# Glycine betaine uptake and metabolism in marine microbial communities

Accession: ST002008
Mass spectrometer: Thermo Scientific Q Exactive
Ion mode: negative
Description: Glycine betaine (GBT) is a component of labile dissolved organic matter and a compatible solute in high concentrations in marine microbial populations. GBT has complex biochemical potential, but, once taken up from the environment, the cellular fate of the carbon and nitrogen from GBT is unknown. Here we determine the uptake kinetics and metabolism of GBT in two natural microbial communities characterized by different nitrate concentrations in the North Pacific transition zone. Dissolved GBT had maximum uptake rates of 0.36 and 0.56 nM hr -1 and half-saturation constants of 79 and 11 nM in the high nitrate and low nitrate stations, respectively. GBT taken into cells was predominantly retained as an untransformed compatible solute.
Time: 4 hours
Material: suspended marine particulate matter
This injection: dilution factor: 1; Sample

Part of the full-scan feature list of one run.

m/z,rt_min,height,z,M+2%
143.9147,0.56,1.8e5,-,-
162.9593,0.60,2.8e5,-,-
61.1153,0.60,2.0e5,-,-
107.0240,0.60,1.7e5,-,-
334.8967,0.60,1.3e5,-,-
164.0345,0.60,1.1e5,-,-
228.1181,0.61,2.1e5,-,-
146.9651,0.61,1.4e5,-,-
325.1847,0.61,1.3e5,-,-
214.0809,0.64,2.7e5,-,-
228.1137,0.64,2.1e5,-,-
61.0170,0.64,2.0e5,-,-
120.0556,0.68,5.9e5,-,-
157.0512,0.68,4.2e5,-,-
159.0669,0.68,3.1e5,-,-
115.0389,0.68,1.4e5,-,-
110.0349,0.68,9.7e4,-,-
88.0028,0.69,1.2e5,-,-
61.0269,0.71,3.3e5,-,-
205.1593,0.71,3.2e5,-,-
111.0553,0.71,1.2e5,-,-
311.1695,0.72,1.4e5,-,-
60.8696,0.75,6.3e5,-,-
228.1075,0.77,1.9e5,-,-
60.9667,0.80,3.9e5,-,-
61.0046,0.80,1.7e5,-,-
109.9410,0.85,8.6e4,-,-
147.0668,0.86,1.6e5,-,-
171.0669,0.88,2.7e5,-,-
131.0354,0.88,2.3e5,-,-
61.0099,0.88,1.4e5,-,-
239.1400,0.88,1.3e5,-,-
96.9589,0.88,1.1e5,-,-
154.0866,0.88,1.1e5,-,-
325.1848,0.88,9.2e4,-,-
164.0346,0.90,1.4e5,-,-
114.0186,0.90,1.4e5,-,-
76.9688,0.90,1.3e5,-,-
336.3276,0.90,1.2e5,-,-
228.1024,0.93,2.2e5,-,-
123.9010,0.94,1.3e5,-,-
90.9702,0.94,1.0e5,-,-
227.2015,0.96,1.4e5,-,-
63.9995,0.98,1.6e5,-,-
228.0962,1.04,1.8e5,-,-
210.0591,1.05,5.2e5,-,-
60.9567,1.05,3.2e5,-,-
61.0275,1.05,1.9e5,-,-
283.6372,1.05,1.6e5,-,-
180.9575,1.07,1.2e5,-,-
68.0130,1.09,3.2e5,-,-
123.9010,1.09,1.5e5,-,-
107.0240,1.09,1.3e5,-,-
228.0915,1.10,2.2e5,-,-
215.0739,1.13,3.9e5,-,-
146.9651,1.13,1.9e5,-,-
141.0004,1.18,1.9e5,-,-
115.0024,1.18,8.1e4,-,-
90.9702,1.21,1.3e5,-,-
92.0242,1.24,5.7e5,-,-
145.0510,1.24,5.6e5,-,-
82.0286,1.24,4.5e5,-,-
68.0130,1.24,4.3e5,-,-
65.9972,1.24,3.7e5,-,-
150.0664,1.24,3.6e5,-,-
122.0348,1.24,3.5e5,-,-
124.0506,1.24,3.4e5,-,-
99.0188,1.24,3.3e5,-,-
138.0663,1.24,2.7e5,-,-
157.0511,1.24,2.0e5,-,-
125.0346,1.24,2.0e5,-,-
114.0185,1.24,1.9e5,-,-
112.9845,1.27,1.4e5,-,-
228.0844,1.29,1.9e5,-,-
61.0359,1.31,3.4e5,-,-
146.0238,1.31,1.3e5,-,-
166.9569,1.31,1.0e5,-,-
145.0510,1.32,5.9e5,-,-
186.0780,1.32,2.8e5,-,-
130.0401,1.32,2.7e5,-,-
144.0558,1.32,1.7e5,-,-
177.0775,1.32,1.5e5,-,-
76.9688,1.32,1.3e5,-,-
115.0390,1.34,1.1e5,-,-
96.9588,1.34,8.4e4,-,-
165.0186,1.35,9.7e4,-,-
193.0502,1.37,2.1e5,-,-
227.2015,1.38,1.6e5,-,-
281.2488,1.38,1.0e5,-,-
60.9789,1.40,3.9e5,-,-
228.0780,1.43,2.1e5,-,-
60.9668,1.43,2.1e5,-,-
244.8748,1.43,1.4e5,-,-
136.8908,1.43,1.4e5,-,-
145.0510,1.45,5.7e5,-,-
120.0557,1.45,5.5e5,-,-
133.0510,1.45,5.0e5,-,-
121.0509,1.45,4.8e5,-,-
118.0400,1.45,4.2e5,-,-
163.0616,1.45,3.9e5,-,-
107.0433,1.45,3.7e5,-,-
131.0353,1.45,3.6e5,-,-
61.0270,1.45,3.2e5,-,-
138.0188,1.45,1.1e5,-,-
137.9396,1.48,4.0e5,-,-
61.0048,1.49,2.2e5,-,-
123.9010,1.49,1.3e5,-,-
76.9688,1.49,1.3e5,-,-
74.9926,1.53,1.5e5,-,-
239.1401,1.53,1.4e5,-,-
146.0239,1.54,1.4e5,-,-
120.0557,1.56,5.4e5,-,-
123.0554,1.56,4.4e5,-,-
81.0446,1.56,4.3e5,-,-
134.0351,1.56,4.3e5,-,-
105.0447,1.56,4.2e5,-,-
136.0507,1.56,4.2e5,-,-
148.0507,1.56,4.1e5,-,-
171.0669,1.56,3.8e5,-,-
111.0553,1.56,3.6e5,-,-
138.0663,1.56,3.0e5,-,-
122.0349,1.56,2.9e5,-,-
186.0780,1.56,2.8e5,-,-
124.0506,1.56,2.4e5,-,-
189.0776,1.56,1.8e5,-,-
97.0396,1.56,1.4e5,-,-
162.0666,1.56,1.4e5,-,-
61.0168,1.57,2.0e5,-,-
99.0189,1.57,1.9e5,-,-
336.3278,1.57,1.5e5,-,-
61.9985,1.61,2.0e5,-,-
228.0740,1.61,1.7e5,-,-
63.9995,1.62,2.0e5,-,-
99.0188,1.67,1.5e5,-,-
72.0079,1.68,1.9e5,-,-
138.9095,1.70,1.4e5,-,-
317.1399,1.72,2.9e5,-,-
311.1691,1.75,2.2e5,-,-
117.0183,1.79,1.4e5,-,-
228.0694,1.83,2.2e5,-,-
100.0393,1.83,1.4e5,-,-
129.0911,1.83,1.3e5,-,-
186.0780,1.84,2.1e5,-,-
95.0241,1.84,1.5e5,-,-
297.1533,1.84,1.4e5,-,-
180.9574,1.84,1.2e5,-,-
165.0187,1.84,1.1e5,-,-
325.1849,1.84,1.1e5,-,-
210.0592,1.86,3.7e5,-,-
115.0026,1.86,1.0e5,-,-
61.9982,1.87,1.8e5,-,-
247.1704,1.89,4.6e5,-,-
60.9788,1.89,2.2e5,-,-
118.9915,1.90,6.1e5,-,-
309.1713,1.90,1.5e5,-,-
63.9995,1.90,1.5e5,-,-
138.0188,1.90,1.5e5,-,-
229.1445,1.90,1.2e5,-,-
61.0077,1.92,1.8e5,-,-
293.1761,1.94,5.4e5,-,-
60.9566,1.94,2.6e5,-,-
90.9702,1.94,1.6e5,-,-
112.9845,1.94,1.3e5,-,-
102.0549,1.94,1.0e5,-,-
61.0049,1.97,2.5e5,-,-
289.1811,1.97,2.0e5,-,-
201.1492,1.97,1.7e5,-,-
215.1649,1.98,3.8e5,-,-
92.0242,1.98,3.7e5,-,-
131.0353,1.98,1.7e5,-,-
124.0506,1.98,1.6e5,-,-
217.1716,2.00,4.7e5,-,-
333.2077,2.00,1.8e5,-,-
216.1683,2.01,3.6e5,-,-
283.6381,2.01,3.0e5,-,-
305.1761,2.01,2.5e5,-,-
84.0079,2.01,2.4e5,-,-
401.0882,2.01,2.0e5,-,-
76.9688,2.01,1.9e5,-,-
157.0511,2.01,1.6e5,-,-
123.9011,2.01,1.5e5,-,-
141.0002,2.03,5.4e5,-,-
185.1541,2.03,5.3e5,-,-
187.1333,2.03,3.7e5,-,-
256.2366,2.03,3.5e5,-,-
218.1750,2.03,3.3e5,-,-
307.1919,2.03,2.5e5,-,-
92.0494,2.03,2.4e5,-,-
283.6289,2.03,2.1e5,-,-
107.0240,2.03,1.6e5,-,-
337.2393,2.03,1.6e5,-,-
336.3277,2.03,1.3e5,-,-
154.0866,2.03,1.3e5,-,-
157.0116,2.03,1.2e5,-,-
61.0270,2.05,3.8e5,-,-
148.1123,2.05,2.5e5,-,-
171.0668,2.05,1.5e5,-,-
228.0621,2.06,2.6e5,-,-
253.1447,2.08,2.7e5,-,-
174.1484,2.08,2.5e5,-,-
212.8709,2.08,2.5e5,-,-
191.9873,2.08,1.8e5,-,-
213.1494,2.08,8.8e4,-,-
61.0168,2.09,5.2e5,-,-
60.9666,2.09,3.5e5,-,-
173.1452,2.09,3.0e5,-,-
294.9039,2.09,1.4e5,-,-
198.0591,2.09,9.8e4,-,-
228.0592,2.13,2.4e5,-,-
311.1691,2.14,1.6e5,-,-
309.2075,2.14,1.5e5,-,-
61.0037,2.16,2.4e5,-,-
138.0187,2.16,1.1e5,-,-
157.0512,2.19,2.1e5,-,-
60.8696,2.21,5.8e5,-,-
131.0352,2.21,2.3e5,-,-
130.0401,2.21,2.3e5,-,-
115.0390,2.21,1.1e5,-,-
159.1019,2.22,3.6e5,-,-
165.0187,2.22,1.9e5,-,-
112.9845,2.24,5.1e5,-,-
68.0130,2.24,3.8e5,-,-
60.9667,2.25,2.3e5,-,-
82.0286,2.27,4.9e5,-,-
207.0118,2.27,2.9e5,-,-
99.0189,2.27,2.9e5,-,-
196.1702,2.27,2.7e5,-,-
134.0351,2.27,2.2e5,-,-
227.2014,2.27,1.4e5,-,-
80.9156,2.27,1.1e5,-,-
89.0231,2.28,9.4e4,-,-
60.9567,2.30,3.3e5,-,-
92.0242,2.31,6.0e5,-,-
136.0507,2.31,5.6e5,-,-
148.0507,2.31,4.2e5,-,-
163.0617,2.31,3.7e5,-,-
121.0509,2.31,3.6e5,-,-
111.0553,2.31,3.2e5,-,-
95.0239,2.31,3.1e5,-,-
122.0348,2.31,3.0e5,-,-
133.0510,2.31,3.0e5,-,-
171.0667,2.31,3.0e5,-,-
186.0780,2.31,2.8e5,-,-
124.0506,2.31,2.4e5,-,-
159.0668,2.31,2.4e5,-,-
138.0663,2.31,2.3e5,-,-
147.0667,2.31,2.2e5,-,-
173.0826,2.31,1.6e5,-,-
114.0185,2.31,1.6e5,-,-
96.0556,2.31,1.6e5,-,-
60.9785,2.35,2.5e5,-,-
180.9575,2.35,8.9e4,-,-
228.0551,2.36,2.2e5,-,-
185.1178,2.38,1.6e5,-,-
178.9023,2.38,1.2e5,-,-
74.9926,2.39,1.8e5,-,-
61.0171,2.39,1.6e5,-,-
61.0027,2.41,4.5e5,-,-
145.0861,2.41,3.0e5,-,-
60.9743,2.41,1.5e5,-,-
117.0182,2.41,1.3e5,-,-
137.0235,2.42,2.0e5,-,-
149.0760,2.42,1.2e5,-,-
294.9037,2.42,1.1e5,-,-
180.0330,2.44,3.3e5,-,-
336.3275,2.44,1.2e5,-,-
61.9982,2.45,1.9e5,-,-
283.6371,2.45,7.5e4,-,-
201.1492,2.48,2.3e5,-,-
325.1854,2.48,1.9e5,-,-
129.0548,2.48,1.7e5,-,-
227.2014,2.48,1.3e5,-,-
173.1177,2.50,2.9e5,-,-
148.0698,2.50,1.3e5,-,-
103.9979,2.50,9.4e4,-,-
281.1609,2.52,1.7e5,-,-
239.1400,2.52,1.5e5,-,-
61.0102,2.52,1.4e5,-,-
100.0393,2.52,1.3e5,-,-
81.0446,2.53,3.8e5,-,-
124.0506,2.53,2.8e5,-,-
95.0240,2.53,1.7e5,-,-
110.0348,2.53,1.7e5,-,-
193.0501,2.55,4.8e5,-,-
311.1692,2.55,1.6e5,-,-
102.0549,2.55,1.0e5,-,-
100.9598,2.55,1.0e5,-,-
242.1763,2.56,2.8e5,-,-
157.0116,2.56,1.1e5,-,-
171.1020,2.58,4.0e5,-,-
149.0599,2.58,3.6e5,-,-
68.0130,2.58,3.0e5,-,-
154.0866,2.58,2.1e5,-,-
383.0962,2.59,2.7e5,-,-
237.1344,2.59,1.5e5,-,-
96.0080,2.59,9.7e4,-,-
228.0700,2.59,7.9e4,-,-
157.0511,2.62,6.3e5,-,-
186.0781,2.62,6.0e5,-,-
133.0510,2.62,5.9e5,-,-
147.0667,2.62,5.1e5,-,-
159.0668,2.62,4.9e5,-,-
134.0350,2.62,4.2e5,-,-
148.0507,2.62,4.2e5,-,-
163.0617,2.62,4.1e5,-,-
92.0243,2.62,4.1e5,-,-
189.0778,2.62,3.0e5,-,-
187.0611,2.62,2.2e5,-,-
228.0512,2.64,2.0e5,-,-
229.1557,2.64,1.5e5,-,-
183.1021,2.65,3.6e5,-,-
169.0079,2.65,3.1e5,-,-
61.0359,2.65,2.8e5,-,-
76.9688,2.65,1.5e5,-,-
187.1334,2.67,4.0e5,-,-
92.0205,2.69,5.1e5,-,-
93.0002,2.69,3.7e5,-,-
93.0178,2.69,3.7e5,-,-
138.0187,2.69,1.5e5,-,-
157.0862,2.70,5.3e5,-,-
135.0441,2.70,3.3e5,-,-
143.0704,2.70,3.2e5,-,-
173.0817,2.70,3.1e5,-,-
187.0970,2.70,1.9e5,-,-
199.0970,2.70,1.8e5,-,-
159.1019,2.72,6.0e5,-,-
169.0863,2.72,3.0e5,-,-
61.0060,2.72,1.9e5,-,-
312.1709,2.72,1.6e5,-,-
87.0077,2.72,1.4e5,-,-
115.0391,2.72,8.6e4,-,-
357.0621,2.73,6.2e5,-,-
148.0508,2.73,4.2e5,-,-
61.0268,2.73,3.5e5,-,-
178.0266,2.73,3.0e5,-,-
61.0087,2.73,1.5e5,-,-
63.9995,2.76,1.5e5,-,-
121.0285,2.78,5.7e5,-,-
146.0239,2.78,9.4e4,-,-
74.9926,2.79,2.8e5,-,-
132.0556,2.81,5.6e5,-,-
80.9156,2.81,1.4e5,-,-
118.9258,2.81,1.0e5,-,-
118.0400,2.82,1.4e5,-,-
82.0399,2.84,6.1e5,-,-
91.0290,2.84,6.1e5,-,-
123.0553,2.84,3.7e5,-,-
82.0286,2.84,3.6e5,-,-
163.0617,2.84,3.5e5,-,-
111.0553,2.84,2.5e5,-,-
95.0239,2.84,2.1e5,-,-
150.0664,2.84,1.9e5,-,-
147.0667,2.84,1.8e5,-,-
246.9301,2.86,1.9e5,-,-
114.0185,2.86,1.5e5,-,-
140.9647,2.87,1.4e5,-,-
96.9589,2.89,3.1e5,-,-
180.9574,2.89,2.3e5,-,-
166.9567,2.89,1.4e5,-,-
339.9045,2.90,5.8e5,-,-
61.0169,2.90,3.7e5,-,-
90.9702,2.92,2.8e5,-,-
146.9651,2.95,1.9e5,-,-
123.9010,2.97,1.8e5,-,-
76.9688,2.97,1.5e5,-,-
105.9348,2.97,1.1e5,-,-
117.0183,2.97,8.8e4,-,-
61.9981,2.98,2.9e5,-,-
68.0129,2.98,2.2e5,-,-
193.0502,2.98,1.4e5,-,-
311.1692,2.98,1.1e5,-,-
60.9672,3.00,2.0e5,-,-
141.0004,3.00,1.3e5,-,-
227.2015,3.00,1.2e5,-,-
138.0662,3.01,1.6e5,-,-
112.9982,3.03,1.1e5,-,-
95.0239,3.04,1.4e5,-,-
63.9995,3.06,1.3e5,-,-
61.9911,3.06,1.2e5,-,-
145.0511,3.08,5.0e5,-,-
120.0556,3.08,5.0e5,-,-
131.0354,3.08,4.3e5,-,-
130.0401,3.08,4.3e5,-,-
171.0669,3.08,4.1e5,-,-
118.0400,3.08,3.3e5,-,-
159.0669,3.08,3.0e5,-,-
186.0779,3.08,2.4e5,-,-
150.0664,3.08,2.2e5,-,-
107.0432,3.08,1.9e5,-,-
147.0668,3.08,1.7e5,-,-
162.0665,3.08,1.3e5,-,-
136.0506,3.11,1.7e5,-,-
80.9156,3.11,9.5e4,-,-
129.0911,3.15,1.2e5,-,-
105.9348,3.15,1.2e5,-,-
162.9593,3.19,3.3e5,-,-
141.0004,3.19,1.0e5,-,-
61.0368,3.20,1.5e5,-,-
239.1401,3.20,1.2e5,-,-
166.9567,3.20,1.0e5,-,-
